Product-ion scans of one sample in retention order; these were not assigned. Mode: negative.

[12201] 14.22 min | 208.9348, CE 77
182.147 907
126.882 999
77.107 873
60.046 958

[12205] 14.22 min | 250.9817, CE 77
173.990 998
101.947 978
79.904 999
53.998 949

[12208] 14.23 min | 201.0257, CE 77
183.178 90
140.085 82
120.896 89
105.942 91
59.014 999
47.990 79

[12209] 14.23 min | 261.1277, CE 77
259.274 69
189.095 74
179.124 347
136.100 999

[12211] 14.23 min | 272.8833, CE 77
246.363 130
116.928 999
99.926 400
99.538 125
94.203 135
81.026 112
64.836 130

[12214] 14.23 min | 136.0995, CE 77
136.100 999
80.538 54
69.272 51
61.152 56
56.607 56
53.763 61
52.337 51
49.312 52
48.753 56
46.911 50
45.087 58

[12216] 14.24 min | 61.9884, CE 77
61.988 999
45.994 66

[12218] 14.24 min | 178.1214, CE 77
178.122 91
136.100 333
135.096 999
85.070 83
83.982 66
80.918 72

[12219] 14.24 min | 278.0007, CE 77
193.304 999
86.463 975
76.098 941

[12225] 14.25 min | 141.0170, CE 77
59.014 999

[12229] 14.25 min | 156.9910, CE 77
79.207 108
64.353 88
59.014 999
42.329 97

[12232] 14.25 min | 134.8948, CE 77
134.895 999
99.926 199
65.014 52

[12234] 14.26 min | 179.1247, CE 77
179.125 79
162.098 30
136.100 999
42.018 49

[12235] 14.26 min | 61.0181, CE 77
61.018 999

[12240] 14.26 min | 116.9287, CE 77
116.929 999
99.926 359
98.087 45
73.030 284

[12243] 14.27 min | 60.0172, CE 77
60.017 999

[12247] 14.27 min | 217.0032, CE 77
217.004 122
174.993 260
63.982 95
59.014 999

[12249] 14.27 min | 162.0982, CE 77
162.099 312
148.832 167
55.666 164
51.692 161
42.018 999

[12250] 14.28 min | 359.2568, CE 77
179.125 314
174.917 190
142.726 200
136.100 999
81.541 205

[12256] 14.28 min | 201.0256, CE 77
179.613 75
117.479 68
103.536 72
102.417 66
59.014 999
46.266 66

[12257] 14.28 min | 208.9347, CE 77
193.972 920
89.951 912
82.696 999
75.087 905

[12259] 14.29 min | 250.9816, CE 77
195.915 957
177.599 999
124.438 884
51.238 910

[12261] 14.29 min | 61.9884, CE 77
61.988 999
45.994 65

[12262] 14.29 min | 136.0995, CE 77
136.100 999
87.075 29
86.076 29

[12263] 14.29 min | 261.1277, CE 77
246.783 67
211.260 68
179.125 402
136.100 999
104.854 67
93.872 61

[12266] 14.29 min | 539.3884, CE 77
430.747 193
266.180 183
228.154 196
204.071 225
183.792 217
179.125 999
136.100 735
89.104 192

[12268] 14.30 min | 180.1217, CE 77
137.097 894
136.100 999
106.505 224
69.613 226
69.215 249
64.311 220
62.418 276
43.809 228

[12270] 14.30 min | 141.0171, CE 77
59.014 999

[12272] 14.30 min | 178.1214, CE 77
178.121 55
136.100 309
135.096 999
42.018 64

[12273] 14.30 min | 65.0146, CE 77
65.015 999
53.873 49

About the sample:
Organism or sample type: Escherichia coli
Acquired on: Thermo Orbitrap Exploris 240
Material: bacterial cell pellet
Dose: 4x MIC
Strain: clinical isolate
Time: 0 h
Dataset: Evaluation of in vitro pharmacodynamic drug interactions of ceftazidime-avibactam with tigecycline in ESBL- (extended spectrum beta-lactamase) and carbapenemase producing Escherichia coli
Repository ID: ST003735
